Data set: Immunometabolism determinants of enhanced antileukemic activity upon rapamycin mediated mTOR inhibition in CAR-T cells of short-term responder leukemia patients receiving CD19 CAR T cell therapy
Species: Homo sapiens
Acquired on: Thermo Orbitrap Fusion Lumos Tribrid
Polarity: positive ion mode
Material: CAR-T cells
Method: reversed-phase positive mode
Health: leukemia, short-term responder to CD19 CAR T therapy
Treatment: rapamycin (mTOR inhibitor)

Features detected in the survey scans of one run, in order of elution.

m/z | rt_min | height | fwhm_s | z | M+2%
223.1695 | 16.34 | 6.5e5 | 9 | - | -
381.1520 | 16.34 | 6.4e5 | 11 | - | -
161.0961 | 16.34 | 6.4e5 | 4 | - | -
479.2623 | 16.35 | 9.1e5 | 15 | - | -
337.2016 | 16.35 | 7.0e5 | 21 | - | -
547.4337 | 16.35 | 6.9e5 | 5 | - | -
483.2943 | 16.35 | 6.5e5 | 9 | - | -
547.2723 | 16.35 | 6.5e5 | 9 | - | -
439.2697 | 16.35 | 6.3e5 | 4 | - | -
400.2026 | 16.35 | 5.8e5 | 8 | - | -
372.2743 | 16.35 | 4.5e5 | 6 | - | -
344.2430 | 16.36 | 8.3e5 | 16 | - | -
481.2784 | 16.36 | 8.3e5 | 17 | - | -
431.1888 | 16.36 | 8.1e5 | 9 | - | -
386.2535 | 16.36 | 7.4e5 | 4 | - | -
808.5845 | 16.36 | 7.3e5 | 6 | - | -
279.2319 | 16.36 | 7.3e5 | 15 | - | -
483.2203 | 16.36 | 6.5e5 | 9 | - | -
337.1259 | 16.36 | 6.1e5 | 6 | - | -
550.3221 | 16.36 | 5.9e5 | 6 | - | -
629.3138 | 16.36 | 5.9e5 | 9 | - | -
513.2309 | 16.36 | 5.0e5 | 5 | - | -
634.1507 | 16.37 | 1.7e6 | 3 | 1 | -
308.0258 | 16.37 | 1.7e6 | 3 | - | -
611.1682 | 16.37 | 1.6e6 | 3 | 1 | -
593.1577 | 16.37 | 1.2e6 | 4 | - | -
577.1264 | 16.37 | 1.1e6 | 3 | - | -
297.0828 | 16.37 | 9.0e5 | 3 | - | -
322.0778 | 16.37 | 8.6e5 | 5 | - | -
594.1589 | 16.37 | 8.6e5 | 3 | - | -
615.3358 | 16.37 | 8.3e5 | 17 | - | -
205.1223 | 16.37 | 6.9e5 | 56 | - | -
388.2018 | 16.37 | 5.6e5 | 5 | - | -
221.1537 | 16.37 | 4.5e5 | 4 | - | -
299.0620 | 16.38 | 1.9e6 | 4 | - | -
195.1016 | 16.38 | 1.2e6 | 143 | - | -
463.4146 | 16.38 | 9.1e5 | 45 | - | -
215.1278 | 16.38 | 8.8e5 | 7 | - | -
403.2313 | 16.38 | 5.0e5 | 5 | - | -
421.3675 | 16.38 | 4.9e5 | 3 | - | -
286.2015 | 16.39 | 8.4e5 | 5 | - | -
469.2044 | 16.39 | 7.6e5 | 12 | - | -
500.2544 | 16.39 | 5.2e5 | 13 | - | -
393.2630 | 16.39 | 5.0e5 | 4 | - | -
327.2165 | 16.39 | 5.0e5 | 5 | - | -
105.9536 | 16.40 | 7.7e5 | 16 | - | -
437.2540 | 16.40 | 6.2e5 | 3 | - | -
181.0861 | 16.40 | 5.7e5 | 9 | - | -
382.1919 | 16.40 | 5.5e5 | 4 | - | -
487.2514 | 16.40 | 5.1e5 | 10 | - | -
315.1800 | 16.41 | 7.7e5 | 33 | - | -
1222.3404 | 16.42 | 1.1e6 | 43 | - | -
475.2146 | 16.42 | 6.3e5 | 12 | - | -
359.2060 | 16.42 | 6.3e5 | 5 | - | -
596.5251 | 16.42 | 5.5e5 | 5 | - | -
124.1031 | 16.42 | 5.3e5 | 3 | - | -
203.2199 | 16.42 | 5.1e5 | 7 | - | -
498.4517 | 16.43 | 1.1e6 | 17 | - | -
248.1701 | 16.43 | 6.8e5 | 13 | - | -
337.2737 | 16.43 | 5.2e5 | 3 | - | -
479.2253 | 16.43 | 5.0e5 | 7 | - | -
778.2292 | 16.44 | 9.8e5 | 12 | - | -
228.2324 | 16.44 | 7.2e5 | 24 | - | -
547.5087 | 16.44 | 5.7e5 | 5 | - | -
482.4048 | 16.44 | 5.4e5 | 8 | - | -
393.1887 | 16.45 | 8.4e5 | 42 | - | -
481.4250 | 16.45 | 8.4e5 | 15 | - | -
496.5087 | 16.45 | 5.9e5 | 7 | - | -
149.6179 | 16.46 | 1.6e6 | 5 | - | -
1221.3430 | 16.46 | 1.1e6 | 26 | - | -
788.6082 | 16.46 | 9.3e5 | 11 | - | -
351.1412 | 16.46 | 6.8e5 | 4 | - | -
950.6342 | 16.46 | 6.7e5 | 3 | - | -
526.4831 | 16.46 | 5.3e5 | 6 | - | -
577.4448 | 16.46 | 5.1e5 | 5 | - | -
179.1431 | 16.46 | 4.3e5 | 5 | - | -
256.1544 | 16.47 | 9.4e5 | 94 | - | -
286.1651 | 16.47 | 9.2e5 | 112 | - | -
301.1646 | 16.47 | 7.2e5 | 125 | - | -
545.4549 | 16.47 | 6.9e5 | 9 | - | -
332.2431 | 16.47 | 6.9e5 | 8 | - | -
230.1398 | 16.47 | 6.0e5 | 4 | - | -
523.2512 | 16.47 | 5.6e5 | 5 | - | -
339.2894 | 16.47 | 4.5e5 | 2 | - | -
363.1780 | 16.48 | 8.2e5 | 16 | - | -
591.2986 | 16.48 | 7.7e5 | 33 | - | -
467.3002 | 16.48 | 5.9e5 | 7 | - | -
427.2686 | 16.48 | 5.4e5 | 3 | - | -
194.1540 | 16.48 | 5.4e5 | 5 | - | -
681.4271 | 16.49 | 1.4e6 | 8 | - | -
503.4074 | 16.49 | 1.2e6 | 20 | - | -
926.2648 | 16.49 | 9.0e5 | 31 | - | -
433.4038 | 16.49 | 7.7e5 | 6 | - | -
407.2417 | 16.49 | 7.3e5 | 17 | - | -
524.4681 | 16.49 | 6.5e5 | 11 | - | -
468.4409 | 16.49 | 6.2e5 | 8 | - | -
465.2838 | 16.49 | 6.0e5 | 5 | - | -
327.2163 | 16.49 | 5.8e5 | 6 | - | -
502.2683 | 16.49 | 5.7e5 | 9 | - | -
381.3365 | 16.49 | 5.7e5 | 7 | - | -
299.1855 | 16.49 | 5.7e5 | 8 | - | -
296.1554 | 16.49 | 5.5e5 | 5 | - | -
534.3275 | 16.49 | 5.2e5 | 9 | - | -
337.2000 | 16.49 | 4.7e5 | 3 | - | -
272.1494 | 16.50 | 1.4e6 | 105 | - | -
479.4822 | 16.50 | 1.0e6 | 14 | - | -
426.2181 | 16.50 | 8.2e5 | 28 | - | -
484.4358 | 16.50 | 5.8e5 | 5 | - | -
326.1663 | 16.50 | 5.7e5 | 5 | - | -
123.1023 | 16.50 | 5.1e5 | 4 | - | -
607.3908 | 16.50 | 5.0e5 | 4 | - | -
1220.3430 | 16.51 | 9.4e5 | 40 | - | -
255.1955 | 16.51 | 7.8e5 | 19 | - | -
335.1471 | 16.51 | 6.1e5 | 4 | - | -
169.1223 | 16.51 | 5.9e5 | 21 | - | -
561.4493 | 16.51 | 5.6e5 | 4 | - | -
293.1365 | 16.52 | 1.3e6 | 40 | - | -
398.1869 | 16.52 | 6.2e5 | 6 | - | -
509.2725 | 16.52 | 5.6e5 | 10 | - | -
437.2537 | 16.52 | 4.9e5 | 3 | - | -
349.1990 | 16.53 | 7.4e5 | 22 | - | -
852.2492 | 16.53 | 7.1e5 | 8 | - | -
703.2135 | 16.53 | 6.8e5 | 18 | - | -
382.1916 | 16.53 | 6.1e5 | 3 | - | -
485.2721 | 16.54 | 1.7e6 | 35 | - | -
302.1600 | 16.54 | 7.3e5 | 26 | - | -
500.2544 | 16.54 | 6.5e5 | 4 | - | -
289.1647 | 16.54 | 5.7e5 | 12 | - | -
393.2263 | 16.55 | 7.1e5 | 18 | - | -
545.2567 | 16.55 | 5.9e5 | 22 | - | -
547.5083 | 16.55 | 5.2e5 | 11 | - | -
295.1155 | 16.56 | 1.4e6 | 41 | - | -
338.2174 | 16.56 | 7.5e5 | 11 | - | -
291.1205 | 16.56 | 7.4e5 | 13 | - | -
404.1971 | 16.56 | 7.0e5 | 11 | - | -
537.3037 | 16.56 | 5.4e5 | 10 | - | -
167.0702 | 16.56 | 4.5e5 | 5 | - | -
495.2567 | 16.57 | 1.2e6 | 23 | - | -
519.2771 | 16.57 | 9.6e5 | 42 | - | -
554.1756 | 16.57 | 9.5e5 | 22 | - | -
381.1519 | 16.57 | 7.8e5 | 26 | - | -
335.1833 | 16.57 | 7.6e5 | 21 | - | -
553.2987 | 16.57 | 7.5e5 | 36 | - | -
556.1720 | 16.57 | 6.8e5 | 3 | - | -
543.2768 | 16.57 | 6.3e5 | 3 | - | -
474.2699 | 16.57 | 6.0e5 | 13 | - | -
366.2117 | 16.57 | 5.9e5 | 3 | - | -
276.1805 | 16.57 | 5.6e5 | 9 | - | -
305.1361 | 16.57 | 4.6e5 | 3 | - | -
682.4589 | 16.58 | 1.5e6 | 8 | 1 | -
710.4897 | 16.58 | 9.4e5 | 10 | 1 | -
465.2830 | 16.58 | 5.5e5 | 3 | - | -
803.5984 | 16.58 | 5.2e5 | 4 | - | -
469.2040 | 16.58 | 5.1e5 | 3 | - | -
553.2618 | 16.58 | 4.3e5 | 5 | - | -
395.2043 | 16.59 | 1.8e6 | 37 | - | -
401.2150 | 16.59 | 1.6e6 | 38 | - | -
515.2461 | 16.59 | 1.4e6 | 33 | - | -
1076.3003 | 16.59 | 9.9e5 | 26 | - | -
329.1953 | 16.59 | 8.8e5 | 100 | - | -
489.4664 | 16.59 | 7.1e5 | 7 | - | -
379.2100 | 16.59 | 7.1e5 | 32 | - | -
545.4543 | 16.59 | 7.0e5 | 4 | - | -
490.3011 | 16.59 | 6.6e5 | 4 | - | -
479.2253 | 16.59 | 6.2e5 | 3 | - | -
376.1964 | 16.59 | 6.2e5 | 23 | - | -
223.1695 | 16.59 | 6.1e5 | 7 | - | -
337.1255 | 16.59 | 5.7e5 | 6 | - | -
758.5687 | 16.59 | 5.1e5 | 8 | - | -
314.1962 | 16.59 | 5.1e5 | 9 | - | -
362.2536 | 16.59 | 5.0e5 | 5 | - | -
493.2409 | 16.59 | 4.3e5 | 6 | - | -
695.4425 | 16.60 | 1.5e6 | 8 | 1 | -
481.2408 | 16.60 | 1.4e6 | 25 | - | -
524.5037 | 16.60 | 1.2e6 | 9 | - | -
687.4140 | 16.60 | 1.2e6 | 6 | - | -
852.2486 | 16.60 | 9.9e5 | 10 | - | -
369.1520 | 16.60 | 9.9e5 | 38 | - | -
851.2505 | 16.60 | 9.0e5 | 17 | - | -
615.3351 | 16.60 | 7.6e5 | 6 | - | -
505.4614 | 16.60 | 7.4e5 | 21 | - | -
483.2200 | 16.60 | 6.2e5 | 8 | - | -
448.2904 | 16.60 | 6.0e5 | 2 | - | -
355.1363 | 16.60 | 5.0e5 | 5 | - | -
385.2205 | 16.61 | 1.8e6 | 28 | - | -
515.2826 | 16.61 | 1.2e6 | 20 | - | -
423.2362 | 16.61 | 1.2e6 | 40 | - | -
279.1205 | 16.61 | 1.1e6 | 38 | - | -
386.1866 | 16.61 | 9.9e5 | 36 | - | -
370.1916 | 16.61 | 9.4e5 | 34 | - | -
529.4594 | 16.61 | 9.3e5 | 10 | - | -
443.2626 | 16.61 | 8.9e5 | 35 | - | -
335.2202 | 16.61 | 8.1e5 | 32 | - | -
145.1700 | 16.61 | 7.2e5 | 13 | - | -
525.5068 | 16.61 | 6.8e5 | 5 | - | -
427.2677 | 16.61 | 6.7e5 | 21 | - | -
214.2529 | 16.61 | 6.6e5 | 13 | - | -
451.1936 | 16.61 | 6.3e5 | 3 | - | -
235.1694 | 16.61 | 6.0e5 | 26 | - | -
339.2894 | 16.61 | 5.8e5 | 5 | - | -
157.0860 | 16.61 | 5.8e5 | 12 | - | -
607.3900 | 16.61 | 4.9e5 | 6 | - | -
439.3396 | 16.62 | 1.8e6 | 6 | - | -
507.4769 | 16.62 | 1.7e6 | 9 | 1 | -
536.1653 | 16.62 | 1.6e6 | 10 | - | -
541.2985 | 16.62 | 1.3e6 | 37 | - | -
573.2880 | 16.62 | 1.1e6 | 33 | - | -
355.2109 | 16.62 | 9.5e5 | 70 | - | -
359.2061 | 16.62 | 7.4e5 | 12 | - | -
510.2909 | 16.62 | 7.1e5 | 13 | - | -
123.9643 | 16.62 | 6.4e5 | 3 | - | -
372.1016 | 16.62 | 6.2e5 | 5 | - | -
927.2630 | 16.62 | 6.1e5 | 6 | - | -
563.5761 | 16.62 | 6.0e5 | 4 | - | -
502.2698 | 16.62 | 5.1e5 | 4 | - | -
439.1938 | 16.63 | 1.1e6 | 24 | - | -
481.2779 | 16.63 | 9.5e5 | 24 | - | -
109.0648 | 16.63 | 7.7e5 | 142 | - | -
147.9837 | 16.63 | 7.0e5 | 4 | - | -
629.3133 | 16.63 | 5.9e5 | 4 | - | -
124.0756 | 16.63 | 1.5e6 | 106 | - | -
444.2283 | 16.63 | 9.3e5 | 40 | - | -
455.2632 | 16.63 | 7.4e5 | 8 | - | -
353.1939 | 16.65 | 1.7e6 | 39 | - | -
511.2513 | 16.65 | 1.2e6 | 39 | - | -
445.2410 | 16.65 | 1.1e6 | 40 | - | -
1223.3388 | 16.65 | 8.7e5 | 32 | 1 | -
122.0914 | 16.65 | 8.0e5 | 11 | - | -
525.2671 | 16.65 | 7.7e5 | 25 | - | -
589.3190 | 16.65 | 7.7e5 | 6 | - | -
339.2159 | 16.65 | 7.2e5 | 5 | - | -
1002.2710 | 16.65 | 6.9e5 | 13 | - | -
388.2019 | 16.65 | 6.4e5 | 19 | - | -
613.3192 | 16.66 | 8.5e5 | 13 | - | -
421.2202 | 16.66 | 8.1e5 | 29 | - | -
537.1662 | 16.66 | 7.8e5 | 9 | - | -
337.2739 | 16.66 | 6.3e5 | 13 | - | -
250.1440 | 16.66 | 6.3e5 | 18 | - | -
319.1944 | 16.66 | 5.9e5 | 5 | - | -
123.1024 | 16.66 | 5.0e5 | 3 | - | -
495.2201 | 16.66 | 4.5e5 | 5 | - | -
1150.3190 | 16.67 | 1.1e6 | 34 | - | -
523.2883 | 16.67 | 8.2e5 | 39 | - | -
237.1104 | 16.67 | 7.6e5 | 29 | - | -
335.1466 | 16.67 | 6.4e5 | 18 | - | -
171.1492 | 16.67 | 6.4e5 | 8 | - | -
213.1484 | 16.67 | 6.0e5 | 27 | - | -
309.1684 | 16.67 | 1.5e6 | 47 | - | -
413.2663 | 16.67 | 1.4e6 | 5 | - | -
497.2357 | 16.67 | 1.1e6 | 40 | - | -
453.2468 | 16.67 | 1.1e6 | 35 | - | -
397.2209 | 16.67 | 1.1e6 | 39 | - | -
1001.2796 | 16.67 | 8.6e5 | 25 | - | -
321.1309 | 16.67 | 7.7e5 | 17 | - | -
571.2724 | 16.67 | 7.6e5 | 24 | - | -
486.4515 | 16.67 | 7.5e5 | 14 | - | -
415.2316 | 16.67 | 7.4e5 | 41 | - | -
149.1325 | 16.67 | 6.1e5 | 3 | - | -
337.1258 | 16.67 | 6.1e5 | 14 | - | -
479.2247 | 16.67 | 5.8e5 | 2 | - | -
549.4501 | 16.67 | 5.7e5 | 5 | - | -
368.1763 | 16.67 | 4.9e5 | 4 | - | -
416.1973 | 16.67 | 4.9e5 | 3 | - | -
330.1605 | 16.68 | 1.7e6 | 38 | - | -
365.1938 | 16.68 | 1.5e6 | 38 | - | -
365.1570 | 16.68 | 1.1e6 | 38 | - | -
351.2158 | 16.68 | 1.0e6 | 42 | - | -
423.2741 | 16.68 | 7.5e5 | 9 | - | -
547.2724 | 16.68 | 6.9e5 | 20 | - | -
518.2645 | 16.68 | 6.7e5 | 12 | - | -
537.2671 | 16.68 | 6.0e5 | 12 | - | -
178.2878 | 16.68 | 5.9e5 | 7 | - | -
491.2458 | 16.68 | 5.6e5 | 8 | - | -
439.2690 | 16.68 | 5.5e5 | 5 | - | -
441.2463 | 16.69 | 1.7e6 | 38 | - | -
557.2930 | 16.69 | 1.4e6 | 37 | - | -
453.2096 | 16.69 | 1.3e6 | 42 | - | -
435.4195 | 16.69 | 1.2e6 | 8 | - | -
615.3350 | 16.69 | 1.1e6 | 13 | - | -
467.2251 | 16.69 | 9.5e5 | 38 | - | -
571.3089 | 16.69 | 9.3e5 | 36 | - | -
151.0754 | 16.69 | 7.9e5 | 92 | - | -
398.1868 | 16.69 | 6.8e5 | 13 | - | -
603.2982 | 16.69 | 6.0e5 | 4 | - | -
209.1536 | 16.69 | 5.3e5 | 7 | - | -
339.1414 | 16.70 | 1.9e6 | 38 | - | -
999.2880 | 16.70 | 1.4e6 | 13 | - | -
475.4125 | 16.70 | 1.3e6 | 8 | - | -
529.2618 | 16.70 | 1.2e6 | 25 | - | -
293.1738 | 16.70 | 1.1e6 | 16 | - | -
299.1479 | 16.70 | 9.9e5 | 44 | - | -
491.4073 | 16.70 | 9.8e5 | 16 | - | -
287.1475 | 16.70 | 9.0e5 | 31 | - | -
460.2233 | 16.70 | 8.0e5 | 12 | - | -
631.3300 | 16.70 | 7.7e5 | 25 | - | -
597.3249 | 16.70 | 7.5e5 | 35 | - | -
337.1999 | 16.70 | 7.4e5 | 13 | - | -
277.1048 | 16.70 | 6.1e5 | 3 | - | -
647.3251 | 16.70 | 6.1e5 | 3 | - | -
780.5534 | 16.70 | 5.9e5 | 4 | - | -
1077.3024 | 16.70 | 5.8e5 | 11 | - | -
539.3196 | 16.70 | 5.3e5 | 3 | - | -
357.1518 | 16.71 | 1.6e6 | 36 | - | -
253.1430 | 16.71 | 1.5e6 | 127 | - | -
255.1216 | 16.71 | 1.4e6 | 36 | - | -
283.1154 | 16.71 | 1.4e6 | 25 | - | -
271.1154 | 16.71 | 1.3e6 | 25 | - | -
178.1227 | 16.71 | 1.2e6 | 41 | - | -
489.2304 | 16.71 | 1.1e6 | 35 | - | -
599.3400 | 16.71 | 8.7e5 | 18 | - | -
131.0702 | 16.71 | 8.3e5 | 122 | - | -
428.2334 | 16.71 | 7.2e5 | 18 | - | -
161.0961 | 16.71 | 7.1e5 | 24 | - | -
345.1520 | 16.72 | 1.8e6 | 36 | - | -
297.1314 | 16.72 | 1.6e6 | 41 | - | -
371.3154 | 16.72 | 1.5e6 | 6 | - | -
251.1269 | 16.72 | 1.3e6 | 66 | - | -
379.1728 | 16.72 | 1.2e6 | 37 | - | -
407.2043 | 16.72 | 9.7e5 | 38 | - | -
158.9641 | 16.72 | 8.9e5 | 17 | - | -
383.2427 | 16.72 | 8.7e5 | 24 | - | -
351.1413 | 16.72 | 8.0e5 | 18 | - | -
483.2936 | 16.72 | 7.6e5 | 28 | - | -
419.1889 | 16.72 | 7.6e5 | 33 | - | -
403.2312 | 16.72 | 7.0e5 | 22 | - | -
483.2201 | 16.72 | 6.6e5 | 11 | - | -
215.1277 | 16.72 | 6.5e5 | 12 | - | -
221.1537 | 16.72 | 6.3e5 | 5 | - | -
403.1728 | 16.72 | 6.3e5 | 15 | - | -
425.1782 | 16.72 | 6.0e5 | 11 | - | -
547.4338 | 16.72 | 5.7e5 | 4 | - | -
285.1314 | 16.73 | 1.3e6 | 26 | - | -
427.1940 | 16.73 | 1.2e6 | 36 | - | -
457.2044 | 16.73 | 1.1e6 | 27 | - | -
543.3141 | 16.73 | 7.8e5 | 19 | - | -
479.2621 | 16.73 | 7.4e5 | 16 | - | -
378.2488 | 16.73 | 6.5e5 | 10 | - | -
541.2616 | 16.73 | 6.2e5 | 14 | - | -
445.2044 | 16.73 | 5.3e5 | 9 | - | -
467.2619 | 16.74 | 1.7e6 | 36 | - | -
497.2723 | 16.74 | 1.5e6 | 39 | - | -
469.2408 | 16.74 | 1.5e6 | 29 | - | -
437.2147 | 16.74 | 1.4e6 | 36 | - | -
307.1522 | 16.74 | 1.4e6 | 24 | - | -
423.1992 | 16.74 | 1.3e6 | 39 | - | -
325.1259 | 16.74 | 1.1e6 | 12 | - | -
533.2567 | 16.74 | 1.1e6 | 33 | - | -
357.1310 | 16.74 | 9.7e5 | 23 | - | -
475.2511 | 16.74 | 9.5e5 | 27 | - | -
459.2570 | 16.74 | 9.2e5 | 21 | - | -
213.1123 | 16.74 | 9.1e5 | 109 | - | -
349.1621 | 16.74 | 9.1e5 | 18 | - | -
527.2462 | 16.74 | 8.8e5 | 35 | - | -
451.2306 | 16.74 | 8.7e5 | 39 | - | -
569.2932 | 16.74 | 8.7e5 | 36 | - | -
175.1118 | 16.74 | 7.3e5 | 34 | - | -
342.1605 | 16.74 | 7.1e5 | 30 | - | -
137.0597 | 16.74 | 6.5e5 | 6 | - | -
629.5485 | 16.74 | 6.4e5 | 9 | - | -
509.2355 | 16.74 | 5.4e5 | 9 | - | -
226.9517 | 16.75 | 2.0e6 | 14 | - | -
501.2670 | 16.75 | 2.0e6 | 42 | - | -
327.1416 | 16.75 | 1.9e6 | 28 | - | -
411.1991 | 16.75 | 1.9e6 | 37 | - | -
267.1205 | 16.75 | 1.8e6 | 21 | - | -
473.2356 | 16.75 | 1.8e6 | 37 | - | -
283.1538 | 16.75 | 1.7e6 | 107 | - | -
998.2872 | 16.75 | 1.6e6 | 29 | - | -
934.6393 | 16.75 | 1.6e6 | 5 | 1 | -
417.2098 | 16.75 | 1.4e6 | 22 | - | -
194.1176 | 16.75 | 1.4e6 | 28 | - | -
297.1693 | 16.75 | 1.2e6 | 91 | - | -
429.2095 | 16.75 | 1.2e6 | 26 | - | -
395.1676 | 16.75 | 1.1e6 | 37 | - | -
555.2774 | 16.75 | 1.1e6 | 39 | - | -
535.2719 | 16.75 | 8.8e5 | 24 | - | -
761.5886 | 16.75 | 8.7e5 | 16 | - | -
265.1047 | 16.75 | 7.7e5 | 30 | - | -
343.2106 | 16.75 | 7.0e5 | 14 | - | -
127.0753 | 16.75 | 7.0e5 | 42 | - | -
782.5679 | 16.75 | 6.7e5 | 15 | - | -
344.2065 | 16.75 | 6.6e5 | 5 | - | -
230.1399 | 16.75 | 6.6e5 | 18 | - | -
301.1644 | 16.75 | 6.2e5 | 13 | - | -
479.4821 | 16.75 | 6.1e5 | 12 | - | -
440.2334 | 16.75 | 5.9e5 | 14 | - | -
255.1956 | 16.75 | 5.7e5 | 6 | - | -
153.0546 | 16.75 | 5.3e5 | 11 | - | -
194.1539 | 16.75 | 5.0e5 | 4 | - | -
415.1734 | 16.75 | 4.9e5 | 12 | - | -
383.1676 | 16.76 | 1.9e6 | 34 | - | -
341.1954 | 16.76 | 1.6e6 | 98 | - | -
281.1364 | 16.76 | 1.6e6 | 38 | - | -
425.2522 | 16.76 | 1.2e6 | 41 | - | -
345.1894 | 16.76 | 1.2e6 | 50 | - | -
555.3143 | 16.76 | 9.6e5 | 35 | - | -
429.0887 | 16.76 | 9.1e5 | 14 | - | -
679.4482 | 16.76 | 8.4e5 | 13 | - | -
363.1781 | 16.76 | 7.7e5 | 15 | - | -
422.2386 | 16.76 | 7.6e5 | 13 | - | -
